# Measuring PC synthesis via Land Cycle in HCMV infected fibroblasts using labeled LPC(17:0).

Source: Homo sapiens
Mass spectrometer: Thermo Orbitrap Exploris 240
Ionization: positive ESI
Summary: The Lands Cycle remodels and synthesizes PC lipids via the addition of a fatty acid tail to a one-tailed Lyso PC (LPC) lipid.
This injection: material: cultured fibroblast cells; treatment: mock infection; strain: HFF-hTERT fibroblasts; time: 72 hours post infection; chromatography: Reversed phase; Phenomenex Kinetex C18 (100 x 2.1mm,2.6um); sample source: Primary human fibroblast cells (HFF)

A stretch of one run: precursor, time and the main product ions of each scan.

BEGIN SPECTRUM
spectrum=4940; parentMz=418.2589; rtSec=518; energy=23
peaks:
62.079 [89]
103.133 [100]
253.035 [84]
286.062 [86]
296.142 [96]
404.475 [85]
END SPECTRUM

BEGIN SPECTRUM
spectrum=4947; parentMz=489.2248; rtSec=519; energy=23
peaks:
78.083 [1]
130.141 [2]
152.953 [2]
281.334 [2]
363.749 [2]
374.153 [2]
377.188 [4]
418.995 [3]
433.251 [3]
489.225 [100]
END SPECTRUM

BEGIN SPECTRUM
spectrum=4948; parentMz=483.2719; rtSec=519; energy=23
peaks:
60.982 [65]
66.981 [91]
107.967 [100]
119.016 [82]
133.086 [81]
150.196 [62]
180.939 [62]
289.944 [64]
359.952 [72]
END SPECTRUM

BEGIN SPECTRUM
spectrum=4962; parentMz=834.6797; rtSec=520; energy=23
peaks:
184.073 [2]
355.069 [1]
357.068 [1]
747.488 [1]
776.593 [1]
834.679 [100]
END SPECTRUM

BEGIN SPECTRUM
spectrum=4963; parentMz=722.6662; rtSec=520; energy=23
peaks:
91.968 [19]
93.100 [20]
102.128 [100]
136.141 [21]
150.957 [23]
179.902 [26]
287.773 [23]
305.208 [20]
334.851 [20]
359.207 [22]
503.712 [21]
663.454 [33]
END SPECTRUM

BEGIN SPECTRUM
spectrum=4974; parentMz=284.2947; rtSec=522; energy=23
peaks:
284.295 [100]
END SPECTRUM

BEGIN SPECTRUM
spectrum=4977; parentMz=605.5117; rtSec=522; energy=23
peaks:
605.510 [100]
END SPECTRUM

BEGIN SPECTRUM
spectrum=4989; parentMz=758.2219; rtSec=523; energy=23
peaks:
149.045 [11]
184.073 [100]
221.084 [15]
239.095 [16]
281.051 [34]
299.062 [98]
341.018 [12]
355.070 [40]
359.028 [29]
381.336 [29]
395.351 [19]
415.036 [38]
429.089 [62]
503.107 [53]
END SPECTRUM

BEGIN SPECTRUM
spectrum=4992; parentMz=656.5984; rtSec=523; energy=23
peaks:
73.997 [1]
80.990 [1]
264.187 [1]
273.208 [1]
353.006 [1]
397.125 [1]
656.595 [100]
END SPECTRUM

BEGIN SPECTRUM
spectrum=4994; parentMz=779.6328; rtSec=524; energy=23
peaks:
184.073 [100]
655.620 [4]
779.628 [30]
END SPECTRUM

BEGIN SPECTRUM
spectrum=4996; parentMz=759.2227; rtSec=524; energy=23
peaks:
184.073 [100]
281.051 [15]
299.062 [33]
300.062 [19]
355.071 [12]
356.071 [11]
360.029 [9]
381.336 [20]
395.351 [12]
415.037 [9]
416.036 [12]
429.090 [13]
430.090 [20]
504.109 [24]
END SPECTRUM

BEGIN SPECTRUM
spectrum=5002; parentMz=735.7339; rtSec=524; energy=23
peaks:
81.878 [10]
170.868 [10]
184.073 [100]
185.077 [22]
279.244 [10]
704.147 [10]
END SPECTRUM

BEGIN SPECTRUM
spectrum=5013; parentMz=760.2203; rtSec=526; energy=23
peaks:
149.045 [3]
184.073 [100]
185.077 [3]
281.051 [3]
299.062 [12]
300.063 [4]
301.059 [5]
359.030 [4]
417.036 [5]
429.087 [2]
431.087 [5]
503.109 [3]
505.106 [5]
619.603 [7]
END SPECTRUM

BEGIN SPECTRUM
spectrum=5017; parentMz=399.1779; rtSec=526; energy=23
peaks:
116.107 [1]
134.117 [1]
207.207 [1]
380.355 [1]
381.355 [1]
399.178 [100]
END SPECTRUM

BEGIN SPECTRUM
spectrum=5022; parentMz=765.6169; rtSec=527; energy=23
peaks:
102.128 [16]
103.131 [2]
184.073 [100]
664.460 [4]
765.622 [29]
END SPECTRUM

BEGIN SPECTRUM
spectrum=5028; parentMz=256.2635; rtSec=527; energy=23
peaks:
256.263 [100]
END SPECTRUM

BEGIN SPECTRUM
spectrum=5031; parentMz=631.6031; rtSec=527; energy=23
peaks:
332.320 [83]
344.320 [70]
596.565 [100]
END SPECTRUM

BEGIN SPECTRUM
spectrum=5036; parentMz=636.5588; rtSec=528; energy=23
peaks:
380.351 [1]
618.617 [1]
636.558 [100]
END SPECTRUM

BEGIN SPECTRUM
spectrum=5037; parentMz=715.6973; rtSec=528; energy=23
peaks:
97.108 [36]
102.128 [100]
184.073 [38]
210.919 [47]
315.893 [36]
327.229 [40]
393.350 [37]
461.512 [43]
603.283 [44]
END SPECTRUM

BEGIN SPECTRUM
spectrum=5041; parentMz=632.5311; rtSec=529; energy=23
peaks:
74.015 [1]
114.145 [1]
177.111 [1]
285.253 [1]
291.925 [1]
344.318 [1]
345.327 [1]
368.433 [1]
597.568 [1]
632.531 [100]
END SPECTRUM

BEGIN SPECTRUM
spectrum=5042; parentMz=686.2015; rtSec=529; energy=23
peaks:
221.085 [11]
239.095 [23]
300.064 [9]
355.070 [43]
356.072 [29]
357.068 [45]
359.029 [26]
360.028 [15]
361.027 [28]
429.088 [71]
430.088 [54]
431.087 [100]
667.643 [23]
686.207 [15]
END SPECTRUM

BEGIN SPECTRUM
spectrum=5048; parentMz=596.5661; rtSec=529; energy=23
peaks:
67.054 [1]
81.070 [1]
83.086 [1]
95.086 [2]
97.101 [1]
109.101 [1]
202.066 [1]
247.241 [1]
253.252 [2]
265.253 [2]
271.718 [1]
348.122 [1]
443.884 [1]
596.565 [100]
END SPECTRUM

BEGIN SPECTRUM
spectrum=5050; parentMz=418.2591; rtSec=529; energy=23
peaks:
76.022 [80]
174.917 [80]
211.191 [100]
328.384 [89]
END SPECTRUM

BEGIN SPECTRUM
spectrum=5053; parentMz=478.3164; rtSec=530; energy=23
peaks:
57.905 [95]
79.066 [89]
79.975 [78]
95.005 [75]
117.111 [88]
183.066 [84]
270.828 [76]
312.758 [97]
377.127 [100]
429.113 [89]
470.320 [91]
END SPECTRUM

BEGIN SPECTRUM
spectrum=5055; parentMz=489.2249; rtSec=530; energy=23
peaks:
59.085 [1]
60.002 [2]
65.945 [2]
152.171 [2]
291.046 [1]
377.189 [3]
418.996 [2]
433.250 [4]
489.225 [100]
END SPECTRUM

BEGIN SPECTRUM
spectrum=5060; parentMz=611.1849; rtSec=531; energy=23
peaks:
198.248 [6]
221.084 [12]
239.095 [11]
240.096 [9]
284.295 [7]
300.064 [8]
340.359 [6]
355.070 [65]
356.071 [85]
416.035 [11]
509.111 [7]
592.602 [100]
593.607 [40]
611.184 [10]
END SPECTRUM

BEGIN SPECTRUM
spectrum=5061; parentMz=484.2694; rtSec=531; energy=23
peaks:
133.086 [13]
177.112 [14]
207.932 [10]
286.089 [10]
399.178 [14]
407.441 [9]
467.357 [17]
484.276 [100]
END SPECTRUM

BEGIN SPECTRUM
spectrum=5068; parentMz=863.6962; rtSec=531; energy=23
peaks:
124.860 [2]
184.073 [9]
237.079 [3]
680.632 [23]
804.624 [79]
805.627 [5]
863.704 [100]
END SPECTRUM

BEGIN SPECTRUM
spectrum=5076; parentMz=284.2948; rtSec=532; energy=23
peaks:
284.295 [100]
END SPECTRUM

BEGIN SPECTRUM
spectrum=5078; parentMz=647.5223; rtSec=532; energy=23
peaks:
264.269 [1]
647.521 [100]
END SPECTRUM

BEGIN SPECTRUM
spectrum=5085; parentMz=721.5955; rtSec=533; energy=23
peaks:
109.042 [1]
169.118 [1]
184.073 [2]
408.431 [1]
509.271 [1]
536.385 [1]
721.594 [100]
END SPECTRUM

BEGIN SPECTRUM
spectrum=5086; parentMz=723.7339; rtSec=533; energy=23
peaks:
76.102 [61]
86.095 [54]
184.074 [100]
321.707 [61]
414.457 [65]
664.456 [69]
END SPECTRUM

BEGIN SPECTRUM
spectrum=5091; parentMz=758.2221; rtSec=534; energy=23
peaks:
149.045 [11]
184.073 [100]
221.084 [17]
225.043 [8]
239.096 [14]
281.051 [35]
295.104 [8]
299.062 [93]
341.020 [10]
355.069 [45]
359.029 [32]
415.037 [38]
429.089 [54]
503.107 [59]
END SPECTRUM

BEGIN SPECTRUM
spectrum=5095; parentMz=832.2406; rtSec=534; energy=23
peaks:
184.073 [20]
221.084 [21]
239.095 [19]
281.051 [14]
299.062 [34]
300.062 [17]
355.070 [100]
356.070 [66]
359.028 [9]
415.037 [15]
416.037 [13]
429.089 [15]
430.089 [14]
504.108 [9]
END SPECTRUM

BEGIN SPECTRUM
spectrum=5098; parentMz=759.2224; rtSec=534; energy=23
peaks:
184.073 [100]
281.052 [18]
282.052 [12]
299.061 [46]
300.062 [25]
355.071 [15]
359.029 [14]
360.029 [13]
415.037 [14]
416.037 [16]
429.089 [24]
430.090 [24]
503.106 [11]
504.109 [20]
END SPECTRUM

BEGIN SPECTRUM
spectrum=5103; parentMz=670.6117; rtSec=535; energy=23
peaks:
102.128 [1]
670.610 [100]
END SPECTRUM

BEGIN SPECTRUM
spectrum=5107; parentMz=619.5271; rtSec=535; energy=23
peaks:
619.529 [100]
END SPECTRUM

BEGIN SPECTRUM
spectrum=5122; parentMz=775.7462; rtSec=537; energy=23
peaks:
85.101 [5]
102.128 [81]
184.073 [100]
185.077 [15]
351.785 [4]
357.193 [6]
480.814 [4]
590.518 [5]
591.534 [23]
634.621 [14]
755.521 [17]
END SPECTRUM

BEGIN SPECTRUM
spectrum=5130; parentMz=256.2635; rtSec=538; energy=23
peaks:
256.263 [100]
END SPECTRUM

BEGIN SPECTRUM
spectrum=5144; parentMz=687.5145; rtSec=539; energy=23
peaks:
355.069 [10]
356.071 [11]
357.067 [26]
358.071 [12]
359.027 [10]
361.026 [9]
362.028 [12]
429.089 [12]
430.090 [14]
431.088 [27]
432.087 [41]
433.085 [13]
619.528 [100]
687.510 [36]
END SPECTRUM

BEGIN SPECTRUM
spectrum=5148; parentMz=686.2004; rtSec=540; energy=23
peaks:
221.084 [13]
225.041 [7]
239.095 [14]
341.019 [8]
355.070 [34]
356.070 [14]
357.067 [29]
359.028 [23]
360.029 [17]
361.026 [24]
429.088 [55]
430.090 [36]
431.087 [100]
686.204 [15]
END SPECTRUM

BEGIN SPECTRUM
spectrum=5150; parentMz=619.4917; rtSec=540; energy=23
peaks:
619.528 [100]
END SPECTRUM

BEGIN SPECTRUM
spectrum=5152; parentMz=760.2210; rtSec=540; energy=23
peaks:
184.073 [100]
281.051 [7]
299.062 [14]
300.062 [5]
301.059 [7]
355.070 [4]
359.029 [4]
416.037 [4]
417.035 [5]
429.088 [4]
430.089 [5]
431.088 [4]
503.109 [4]
505.105 [8]
END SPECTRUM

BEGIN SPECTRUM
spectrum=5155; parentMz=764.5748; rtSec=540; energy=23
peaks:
102.128 [19]
103.131 [3]
184.073 [100]
608.395 [4]
664.458 [6]
END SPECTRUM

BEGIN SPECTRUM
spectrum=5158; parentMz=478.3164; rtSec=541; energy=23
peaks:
64.095 [85]
69.938 [93]
116.998 [79]
145.814 [76]
235.023 [90]
264.100 [91]
278.007 [71]
388.990 [100]
421.792 [84]
END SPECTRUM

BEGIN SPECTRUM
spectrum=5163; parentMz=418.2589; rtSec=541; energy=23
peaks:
52.956 [75]
113.126 [100]
227.059 [89]
261.139 [97]
412.387 [97]
END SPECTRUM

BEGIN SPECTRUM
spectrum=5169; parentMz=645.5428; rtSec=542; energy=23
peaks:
645.542 [100]
END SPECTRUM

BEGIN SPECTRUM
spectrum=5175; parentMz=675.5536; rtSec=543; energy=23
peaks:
262.253 [1]
675.553 [100]
END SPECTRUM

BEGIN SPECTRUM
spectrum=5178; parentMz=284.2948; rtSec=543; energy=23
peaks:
284.295 [100]
END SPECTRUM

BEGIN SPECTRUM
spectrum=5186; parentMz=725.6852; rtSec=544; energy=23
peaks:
77.006 [22]
96.100 [23]
102.128 [27]
145.137 [22]
161.072 [23]
184.073 [100]
209.755 [24]
226.006 [24]
430.741 [26]
END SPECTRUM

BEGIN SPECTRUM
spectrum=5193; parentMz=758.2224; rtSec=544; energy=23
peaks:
149.045 [11]
167.056 [10]
184.073 [74]
221.085 [17]
225.044 [10]
239.095 [17]
281.051 [34]
299.062 [100]
341.019 [17]
355.070 [40]
359.028 [40]
415.036 [36]
429.089 [63]
503.107 [60]
END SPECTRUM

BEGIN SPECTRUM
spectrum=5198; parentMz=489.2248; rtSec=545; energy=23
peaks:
147.873 [2]
173.914 [2]
248.815 [2]
249.111 [1]
284.163 [2]
299.679 [1]
377.187 [3]
400.985 [2]
413.819 [2]
418.997 [2]
431.989 [1]
433.250 [5]
489.225 [100]
END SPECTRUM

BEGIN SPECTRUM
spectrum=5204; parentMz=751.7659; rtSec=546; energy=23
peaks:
88.112 [10]
98.929 [5]
103.910 [4]
143.065 [4]
172.948 [4]
184.073 [100]
225.041 [4]
250.799 [5]
346.329 [5]
352.119 [4]
444.029 [4]
484.980 [5]
643.104 [5]
END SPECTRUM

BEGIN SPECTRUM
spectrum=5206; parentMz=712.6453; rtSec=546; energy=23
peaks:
78.916 [53]
295.271 [62]
333.681 [58]
346.909 [56]
376.097 [68]
468.066 [56]
536.385 [63]
655.615 [69]
712.639 [100]
END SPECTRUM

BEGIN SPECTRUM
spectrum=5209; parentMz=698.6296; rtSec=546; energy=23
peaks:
84.866 [2]
102.128 [24]
107.946 [2]
110.918 [2]
180.968 [2]
221.084 [7]
239.095 [8]
295.103 [10]
332.211 [3]
369.123 [5]
404.959 [3]
462.527 [3]
663.847 [3]
698.624 [100]
END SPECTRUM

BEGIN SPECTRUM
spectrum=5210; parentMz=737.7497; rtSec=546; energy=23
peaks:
100.133 [39]
129.154 [34]
150.955 [36]
184.074 [100]
270.702 [33]
349.402 [33]
END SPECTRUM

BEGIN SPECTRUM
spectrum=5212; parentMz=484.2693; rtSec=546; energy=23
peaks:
86.060 [9]
92.959 [8]
110.013 [7]
113.083 [8]
133.085 [12]
159.083 [8]
399.180 [8]
467.358 [12]
484.275 [100]
END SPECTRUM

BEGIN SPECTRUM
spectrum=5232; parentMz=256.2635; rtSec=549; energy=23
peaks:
256.263 [100]
END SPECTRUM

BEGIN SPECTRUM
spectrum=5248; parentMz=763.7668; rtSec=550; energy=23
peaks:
102.128 [97]
133.832 [6]
184.073 [100]
301.061 [9]
503.520 [7]
578.523 [18]
607.391 [15]
663.453 [21]
753.098 [9]
END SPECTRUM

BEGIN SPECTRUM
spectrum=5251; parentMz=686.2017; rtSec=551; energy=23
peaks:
221.085 [15]
225.042 [6]
239.095 [12]
341.016 [8]
355.071 [26]
356.071 [14]
357.069 [37]
359.028 [19]
360.029 [15]
361.028 [27]
429.089 [47]
430.089 [42]
431.087 [100]
686.204 [23]
END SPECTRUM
